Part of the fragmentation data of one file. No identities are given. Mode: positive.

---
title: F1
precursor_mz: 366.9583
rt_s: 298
mass: [59.0595]
i: [100]

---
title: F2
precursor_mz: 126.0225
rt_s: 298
mass: [44.0493, 56.0123, 81.0452, 110.0611]
i: [7, 3, 100, 3]

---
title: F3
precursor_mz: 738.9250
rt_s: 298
mass: [197.9934, 372.9796, 388.9487, 522.5030, 522.5671, 547.9597, 563.9274, 563.9874, 597.4829, 598.4914]
i: [5, 19, 100, 19, 10, 14, 24, 10, 10, 10]

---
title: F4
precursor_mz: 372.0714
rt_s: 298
mass: [85.0278, 136.0592, 191.0155, 211.2100, 304.2827, 355.1134]
i: [13, 100, 4, 3, 3, 4]

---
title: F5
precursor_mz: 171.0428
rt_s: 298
mass: [43.0173, 68.0487, 70.0688, 72.0446, 86.0992, 108.0087, 110.0710, 126.0247, 143.0812]
i: [20, 17, 20, 100, 20, 40, 17, 60, 17]

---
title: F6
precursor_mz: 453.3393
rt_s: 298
mass: [45.0342, 83.0808, 130.1575, 165.1230, 209.1642, 226.1913, 336.2361, 435.3277, 435.3452, 453.3397]
i: [4, 5, 4, 4, 20, 5, 15, 71, 37, 100]

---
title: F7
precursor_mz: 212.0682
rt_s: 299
mass: [45.0341, 84.0797, 106.0846, 114.0716, 114.0881, 134.0167, 153.0430, 159.1061, 168.0558]
i: [100, 24, 21, 24, 24, 21, 24, 21, 24]

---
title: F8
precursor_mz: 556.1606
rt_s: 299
mass: [136.0612, 268.1012]
i: [59, 100]

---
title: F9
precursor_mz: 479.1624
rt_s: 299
mass: [59.0604, 136.0642, 268.0962, 464.3911]
i: [100, 28, 48, 6]

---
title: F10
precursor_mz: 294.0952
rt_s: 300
mass: [45.9889, 60.0639, 83.0501, 109.0496, 136.0593, 157.0412, 157.0482, 179.0950, 277.0750]
i: [9, 9, 9, 9, 100, 11, 43, 11, 9]

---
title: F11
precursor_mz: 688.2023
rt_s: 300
mass: [136.0593, 268.1054]
i: [6, 100]

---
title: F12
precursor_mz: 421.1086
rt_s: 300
mass: [113.0448, 136.0559, 157.0076, 172.1317, 247.1969, 268.0938]
i: [43, 100, 43, 49, 43, 49]

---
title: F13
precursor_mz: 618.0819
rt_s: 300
mass: [115.0371, 136.0592, 197.9756, 244.2483, 268.1053, 327.0731, 350.9834, 451.2274, 508.4111]
i: [2, 12, 75, 2, 100, 2, 5, 2, 7]

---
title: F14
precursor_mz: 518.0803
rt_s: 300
mass: [86.0667, 136.0588, 159.0331, 189.0985, 197.9730, 265.2183, 268.0998, 421.1726, 518.0859]
i: [7, 100, 7, 7, 8, 7, 31, 7, 8]

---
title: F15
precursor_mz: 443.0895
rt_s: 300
mass: [136.0625, 268.1100, 290.0845]
i: [100, 65, 3]

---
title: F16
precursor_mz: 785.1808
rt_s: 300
mass: [136.0625, 184.0716, 185.0702, 268.1031]
i: [7, 6, 2, 100]

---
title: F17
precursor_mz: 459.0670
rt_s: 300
mass: [111.0552, 136.0625, 143.0365, 244.0687, 268.1031, 397.0659]
i: [8, 100, 8, 8, 74, 8]

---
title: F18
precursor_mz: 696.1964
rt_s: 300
mass: [136.0580, 206.1892, 318.1102, 360.0986, 408.1418, 459.1654, 494.4789, 543.1777]
i: [11, 5, 5, 5, 88, 5, 16, 100]

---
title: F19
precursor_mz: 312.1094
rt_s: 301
mass: [55.0547, 59.0613, 87.0430, 111.0462, 136.0591, 149.0179, 232.0919, 277.2122]
i: [4, 9, 4, 4, 100, 4, 9, 4]

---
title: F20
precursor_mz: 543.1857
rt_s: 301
mass: [136.0607, 276.0806, 335.2822, 390.1167, 408.1461]
i: [100, 3, 2, 6, 33]

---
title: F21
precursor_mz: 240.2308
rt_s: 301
mass: [46.0660, 59.0636, 81.0678, 84.0424, 95.0586, 182.0672, 204.1211, 225.0849]
i: [29, 100, 29, 33, 33, 29, 33, 29]

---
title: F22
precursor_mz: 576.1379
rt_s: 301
mass: [59.0603, 136.0557, 136.0606, 268.1072]
i: [100, 3, 7, 20]

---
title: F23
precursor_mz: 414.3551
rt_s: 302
mass: [60.0814, 85.0291, 89.0583, 130.0647, 136.0609, 149.0763, 253.2524, 294.1001, 355.2750, 414.3564]
i: [5, 100, 5, 2, 34, 5, 5, 2, 5, 36]

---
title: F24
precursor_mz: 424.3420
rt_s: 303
mass: [59.0615, 60.0802, 69.0675, 69.0710, 83.0846, 85.0278, 97.1032, 147.1131, 245.2139, 263.2285]
i: [2, 6, 2, 4, 4, 100, 4, 4, 2, 2]

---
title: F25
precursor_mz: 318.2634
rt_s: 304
mass: [71.0446, 74.0589, 88.0708, 146.0788, 228.2337, 240.2356, 258.2478, 300.2150, 300.2466, 318.2644]
i: [9, 22, 11, 22, 11, 54, 100, 11, 97, 22]

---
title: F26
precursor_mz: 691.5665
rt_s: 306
mass: [549.4775, 550.4907, 550.5566]
i: [3, 42, 100]

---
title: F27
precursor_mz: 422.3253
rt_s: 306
mass: [60.0802, 81.0716, 85.0277, 95.0887, 100.1174, 121.0966, 123.1131, 231.1205]
i: [15, 15, 100, 15, 6, 7, 15, 6]

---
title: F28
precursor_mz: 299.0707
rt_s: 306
mass: [55.0569, 134.0686, 150.0556, 152.0676, 176.0981, 219.0627, 219.0648, 227.0865, 271.0576, 271.0761]
i: [7, 8, 38, 100, 31, 8, 15, 15, 8, 23]

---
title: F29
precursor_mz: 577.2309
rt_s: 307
mass: [59.0603, 191.1549, 438.1324, 577.2319]
i: [1, 1, 1, 100]

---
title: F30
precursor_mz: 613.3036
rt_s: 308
mass: [59.0593, 222.0855, 223.0838, 295.1301, 355.0550, 356.0653, 358.0612, 364.3608, 425.1931, 537.2487]
i: [62, 9, 9, 64, 9, 14, 23, 9, 100, 14]
